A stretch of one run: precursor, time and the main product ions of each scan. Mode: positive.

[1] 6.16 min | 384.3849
20-100%: 73.0297	227.1278	255.1235	311.2931	384.3822 | 5-20%: 57.0718	89.0627	121.0645	165.0916	367.2632

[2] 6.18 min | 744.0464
20-100%: 184.0732	744.0429 | 5-20%: 458.2379	477.2904	478.3408	534.5219	696.4644 | 0-5%: 124.9984	516.5344	714.5035

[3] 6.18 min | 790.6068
20-100%: 184.0730	605.5411	732.5508

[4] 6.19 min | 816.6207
20-100%: 631.5533	758.5684 | 5-20%: 184.0733

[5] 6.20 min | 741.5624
20-100%: 741.5650 | 5-20%: 184.0729	600.5052	682.5020 | 0-5%: 185.0770	556.5107	557.5052	558.5162	599.4985	681.4830

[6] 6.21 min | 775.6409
20-100%: 184.0741	717.5878 | 5-20%: 579.5323	775.6403 | 0-5%: 590.5515

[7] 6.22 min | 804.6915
20-100%: 621.4860	717.5906	745.4738 | 5-20%: 184.0733	599.5001

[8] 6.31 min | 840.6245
20-100%: 655.5650	782.5674 | 5-20%: 184.0732

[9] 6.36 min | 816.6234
20-100%: 758.5707	816.6155 | 5-20%: 184.0743	631.5656

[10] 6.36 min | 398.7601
20-100%: 295.1952	319.1965	398.7655 | 5-20%: 381.3794

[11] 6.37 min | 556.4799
20-100%: 258.2171	339.2792	371.2257	521.4471	556.4871 | 5-20%: 133.0844	257.2102	337.2820	338.2792	539.4866

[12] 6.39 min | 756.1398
20-100%: 184.0730 | 5-20%: 124.9975	365.1339

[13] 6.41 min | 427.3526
20-100%: 165.0898	427.3575 | 5-20%: 137.0997	191.1070	205.1239	315.2440 | 0-5%: 179.0017	185.1237	203.1103	371.2968

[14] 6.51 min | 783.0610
20-100%: 184.0733 | 5-20%: 593.5504	594.5555	758.5745	783.0543 | 0-5%: 723.4753	759.5861	780.5627

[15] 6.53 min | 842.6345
20-100%: 784.5850	842.6359 | 5-20%: 184.0737 | 0-5%: 657.5773

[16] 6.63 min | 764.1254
20-100%: 579.5347	705.4793 | 5-20%: 184.0721	581.4826 | 0-5%: 340.2879

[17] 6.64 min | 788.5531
20-100%: 729.4789	788.5532 | 5-20%: 603.5323 | 0-5%: 146.9823	605.4893

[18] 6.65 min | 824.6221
20-100%: 766.5720	824.6225 | 5-20%: 184.0733	764.4769

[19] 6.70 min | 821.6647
20-100%: 734.5674 | 5-20%: 184.0746	763.5950

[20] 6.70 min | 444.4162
20-100%: 315.1747	427.3000	427.3826 | 5-20%: 133.0838	165.0883	185.1137	209.1135	277.2191	315.1887	371.2387

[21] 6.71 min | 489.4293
20-100%: 169.0869	403.3780	429.3665	447.3682	489.4249 | 5-20%: 165.0832	177.0882	233.1458	401.3679	472.3250

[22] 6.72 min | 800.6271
20-100%: 742.5731 | 5-20%: 184.0732

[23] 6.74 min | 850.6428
20-100%: 790.4884	792.5885	850.6329 | 5-20%: 184.0731	751.5451 | 0-5%: 551.4878	763.5956

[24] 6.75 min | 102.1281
20-100%: 60.0478	60.0846	102.1296 | 0-5%: 74.1020

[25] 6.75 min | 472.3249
20-100%: 233.1736	315.1777	472.3272 | 5-20%: 121.0651	233.2027	427.3118

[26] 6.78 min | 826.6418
20-100%: 768.5842	826.6323 | 5-20%: 184.0734

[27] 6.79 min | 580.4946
20-100%: 293.1703	517.4586	563.4677	580.5029 | 5-20%: 191.1059	229.1614	247.1719	257.1497	275.1644 | 0-5%: 517.4828

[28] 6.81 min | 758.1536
20-100%: 184.0726 | 5-20%: 756.1489	756.5701

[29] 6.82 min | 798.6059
20-100%: 739.4653	798.5962 | 5-20%: 184.0723	391.2858 | 0-5%: 149.0228	162.9551	279.1568	609.5659	738.4790	755.4938

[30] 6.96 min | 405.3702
20-100%: 405.3747 | 5-20%: 293.2533 | 0-5%: 137.0990	139.0786	149.0228	153.0876	165.1267	181.1175	223.1671	280.1635

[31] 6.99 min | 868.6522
20-100%: 810.5971 | 5-20%: 184.0737	683.5956

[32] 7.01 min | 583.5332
20-100%: 285.2433	286.2471	337.2733	338.2783	548.4751 | 5-20%: 311.2605	312.2638	566.4887

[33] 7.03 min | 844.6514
20-100%: 786.6005	844.6490 | 5-20%: 184.0732	659.5993

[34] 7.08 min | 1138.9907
20-100%: 574.5154	587.4650	587.5496	1138.9966

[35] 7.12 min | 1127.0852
20-100%: 574.5151	575.5197

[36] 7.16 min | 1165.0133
20-100%: 574.5147	613.4767

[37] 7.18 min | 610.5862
20-100%: 610.5868 | 5-20%: 59.0629	575.4924	593.5084 | 0-5%: 313.2696	314.2772	336.2634	337.2689	338.2786	534.5234

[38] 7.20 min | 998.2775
20-100%: 355.0693	371.1021	998.2891 | 5-20%: 281.0499	341.0155	429.0887	445.1182	503.1035	963.2516 | 0-5%: 223.0652

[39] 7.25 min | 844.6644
20-100%: 659.5936	786.5988 | 5-20%: 184.0735	784.5632	784.5898

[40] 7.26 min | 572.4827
20-100%: 327.2530	355.2813	383.3098	467.4055	572.4834 | 5-20%: 211.2083	299.2198	411.3403	439.3741	439.3824

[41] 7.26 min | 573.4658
20-100%: 59.0651	412.3454	434.3990	500.4540	573.4620 | 5-20%: 123.1206	313.2861	467.4135	468.4199

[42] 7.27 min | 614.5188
20-100%: 579.3657	614.5173 | 5-20%: 55.0559	100.1111	100.1154	252.9747	281.0153	563.3254	563.3542	579.3897

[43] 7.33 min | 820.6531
20-100%: 762.5999 | 5-20%: 184.0732

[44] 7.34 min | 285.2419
20-100%: 133.0876	240.1469	268.1421	285.2436 | 5-20%: 165.0087	181.0087	181.0145	243.1365	268.1667 | 0-5%: 74.0333

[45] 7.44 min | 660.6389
20-100%: 313.2744	314.2756	337.2729	363.2901	625.5189	643.5268	660.6344 | 5-20%: 315.2792	339.2903	361.2749

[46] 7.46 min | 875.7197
20-100%: 788.6168 | 5-20%: 184.0743	875.7168

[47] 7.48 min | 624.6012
20-100%: 327.2537	407.3158	491.4086	519.4395 | 5-20%: 263.2383	353.2697	379.2842	435.3489	437.3630	463.3802

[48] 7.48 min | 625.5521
20-100%: 327.2511	328.2563	380.2880	407.3162	408.3190	436.3554	492.4140	519.4432	520.4427 | 5-20%: 464.3865

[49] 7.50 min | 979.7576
20-100%: 413.2668	589.4772	979.7719 | 5-20%: 589.5553	589.5795

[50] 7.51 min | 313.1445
20-100%: 91.0550	149.0214	205.0882	313.1473 | 5-20%: 183.1017

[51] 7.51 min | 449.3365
20-100%: 59.0643	449.3400

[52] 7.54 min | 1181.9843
20-100%: 589.4784	615.4963	1181.9874

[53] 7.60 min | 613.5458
20-100%: 314.2809	315.2771	338.2776	339.2805	578.5138	613.5463 | 5-20%: 316.2804	340.2836	577.5058	596.5251

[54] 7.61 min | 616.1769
20-100%: 616.1763 | 5-20%: 359.2596	557.1597	557.1865	613.5405 | 0-5%: 498.1369

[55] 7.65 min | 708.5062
20-100%: 495.2648	551.3322	607.3844	663.4519	708.5045 | 5-20%: 439.2049 | 0-5%: 435.3061	575.5013

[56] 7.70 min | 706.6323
20-100%: 88.1137	565.5529	706.6249 | 5-20%: 100.1131	184.0723 | 0-5%: 88.0777	413.2599	605.4656	629.5385	646.4619

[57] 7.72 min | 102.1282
20-100%: 60.0473	60.0837	102.1294 | 0-5%: 58.0671

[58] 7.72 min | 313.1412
20-100%: 91.0550	149.0226	205.0824 | 5-20%: 149.0358	184.1036

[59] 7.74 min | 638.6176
20-100%: 603.5240	621.5364 | 5-20%: 337.2733	338.2776	339.2834	340.2919	341.2951 | 0-5%: 421.3339	519.4378	533.4484

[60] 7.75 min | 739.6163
20-100%: 556.5004	739.6136 | 5-20%: 59.0636	413.2773	550.4891	680.4991 | 0-5%: 307.2722	459.3080	575.4940	679.4661

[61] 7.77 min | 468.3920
20-100%: 283.1749	468.3912 | 5-20%: 133.0819	451.3419 | 0-5%: 177.1072	451.3643

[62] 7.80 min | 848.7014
20-100%: 491.3878	549.4925	575.4980	577.5108	661.6198	663.6219	848.6907 | 5-20%: 184.0756	790.7090	813.6597

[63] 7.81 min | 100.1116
20-100%: 55.0578	83.0882	100.1145 | 5-20%: 58.0705

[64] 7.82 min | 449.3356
20-100%: 59.0627	449.3400

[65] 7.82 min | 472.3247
20-100%: 315.1754	472.3252 | 5-20%: 165.0881 | 0-5%: 89.0648	121.0807

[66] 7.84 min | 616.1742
20-100%: 616.1747 | 5-20%: 557.1564	580.5325 | 0-5%: 313.2702	340.2970	497.1231	557.1830

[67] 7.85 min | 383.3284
20-100%: 383.3329 | 0-5%: 88.1102	95.0853	197.1248	211.1019	271.1544	341.1797

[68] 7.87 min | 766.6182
20-100%: 184.0731	264.2621	469.3573	493.3857	521.3831	547.4698	580.5391	581.5408	706.4484	706.5209

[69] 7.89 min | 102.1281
20-100%: 60.0475	60.0843	102.1296 | 0-5%: 58.0689	74.0981

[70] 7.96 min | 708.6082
20-100%: 336.1869	392.2148	648.4492	663.4670	708.6116 | 5-20%: 88.1134	100.1143	310.1751	384.2137	410.2147

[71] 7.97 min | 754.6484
20-100%: 321.2132	465.3949	634.4936	694.4971	754.6564 | 5-20%: 322.2060	467.4068	634.4681	695.4753	737.6108

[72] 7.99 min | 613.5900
20-100%: 578.5219 | 5-20%: 313.2744	314.2777	339.2896	340.2931	596.5322

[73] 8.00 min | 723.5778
20-100%: 88.1140	102.1296	325.1969	495.2641	551.3227	607.3925	608.5735	663.4512 | 5-20%: 492.4117	604.5303

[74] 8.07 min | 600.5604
20-100%: 565.5180	600.5690 | 5-20%: 313.2732	327.2891	415.2549 | 0-5%: 133.0860	299.2602	341.3074

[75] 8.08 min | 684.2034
20-100%: 429.0874	684.1991 | 5-20%: 221.0844	341.0186	355.0692 | 0-5%: 147.0663	207.0323	267.0008	281.0485	400.9868

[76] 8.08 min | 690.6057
20-100%: 575.4884	690.5981 | 5-20%: 369.2938	389.2924	391.2832	575.5149	585.4791	605.5102	673.5559	673.5788

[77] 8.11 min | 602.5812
20-100%: 262.2543	602.5753 | 5-20%: 529.4856	567.5270 | 0-5%: 88.1147	250.2547	280.2656	300.2702	327.2925	584.5740

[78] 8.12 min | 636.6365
20-100%: 601.5300	636.6398 | 5-20%: 59.0646	337.2753	339.2874 | 0-5%: 177.1645	339.3056	554.4769	601.4982	618.6367

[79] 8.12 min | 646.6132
20-100%: 262.2551	628.5978	629.5493	646.6138 | 5-20%: 264.2716	280.2658	313.2518	387.2885	610.5943	611.5396

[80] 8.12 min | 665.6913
20-100%: 368.3249	630.5528	648.5648 | 5-20%: 337.2741	338.2763	339.2894	340.2948	365.3048	366.3098	367.3210

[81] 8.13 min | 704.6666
20-100%: 407.3160	409.3347	517.4255	599.5060	687.5565	704.6597 | 5-20%: 184.0727	263.2375	433.3319	669.5435

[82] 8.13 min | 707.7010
20-100%: 88.1117	184.0692	321.2131	647.4803	647.5014	707.7090 | 5-20%: 309.2102	377.2383	451.2664	672.5647

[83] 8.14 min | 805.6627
20-100%: 414.2693	805.6664 | 5-20%: 59.0636	413.2611	415.2740	508.4049	745.5038 | 0-5%: 505.3935	743.4961	745.4537

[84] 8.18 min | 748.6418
20-100%: 88.1130	748.6321 | 5-20%: 184.0734	607.5512 | 0-5%: 341.0937	491.4034	519.4321	545.4672	607.5724	633.5917

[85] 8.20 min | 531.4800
20-100%: 149.0589	419.3540	475.4066	475.4406	531.4878 | 5-20%: 107.0463	163.1207	167.0723	351.1360	470.7905

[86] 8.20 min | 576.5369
20-100%: 576.5319 | 5-20%: 559.3774	559.3967 | 0-5%: 57.0710	133.0842	177.1113	233.1808	277.2187	277.2296	447.2625

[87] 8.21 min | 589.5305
20-100%: 589.5230 | 5-20%: 59.0627 | 0-5%: 59.0747	102.1303

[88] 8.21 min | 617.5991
20-100%: 617.5912 | 5-20%: 544.5024 | 0-5%: 123.1195	264.2767	478.4651	544.5447	558.1610	582.5343	615.5870	615.6136

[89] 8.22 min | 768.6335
20-100%: 184.0720	469.3448	469.3606	495.3709	497.3792	523.3982	549.4808	579.5175	579.5456	627.5266

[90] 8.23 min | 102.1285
20-100%: 60.0480	60.0843	102.1302 | 0-5%: 58.0679	74.0997

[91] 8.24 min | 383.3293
20-100%: 88.1163	89.1179	180.9736	322.9815 | 5-20%: 102.1325

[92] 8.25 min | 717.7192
20-100%: 88.1131	184.0723	717.7222 | 5-20%: 576.5060	618.6167	630.6279	632.5289	635.5106 | 0-5%: 446.3330	461.3274

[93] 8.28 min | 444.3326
20-100%: 315.1773	427.3063	444.3305 | 5-20%: 177.1118	209.1254	233.1827	277.2154	339.0049 | 0-5%: 165.0889

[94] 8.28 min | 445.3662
20-100%: 428.3065	428.3246	445.3660 | 5-20%: 133.0883	139.0771	185.1211 | 0-5%: 121.0602

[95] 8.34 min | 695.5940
20-100%: 580.5393	695.5900 | 5-20%: 59.0626 | 0-5%: 579.5350	635.4833	678.5231

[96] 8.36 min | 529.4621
20-100%: 147.0459	165.0540	221.1169	259.1689	529.4564 | 5-20%: 203.1041	277.1798	473.3982 | 0-5%: 57.0741	473.3767

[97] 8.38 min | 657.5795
20-100%: 552.4949	657.5747 | 5-20%: 382.3058	383.3083	384.3123	385.3203	410.3325	411.3386	412.3375	551.4941

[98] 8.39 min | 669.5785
20-100%: 59.0664	279.0935	370.3016	452.3762	659.5237

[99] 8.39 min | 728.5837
20-100%: 646.5439	728.5733 | 5-20%: 383.3195	623.5027	645.5448	646.5207 | 0-5%: 311.2392	575.5110	646.5847	668.4725

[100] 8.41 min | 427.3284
20-100%: 141.0832	162.9469	222.8050	222.9198	227.1984	249.8398	306.9677	418.3180 | 5-20%: 88.1106

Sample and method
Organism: Homo sapiens
Method: QTOF positive mode
Treatment: before acute exercise
Material: subcutaneous adipose tissue
Title: Metabolomics Workbench ST000777 - GNPS - Metabolic Adaptations to Chronic and Acute Exercise in Overweight Adults (ATX-Study) preliminary data
Tags: Metabolomics Workbench, ST000777, MS analysis
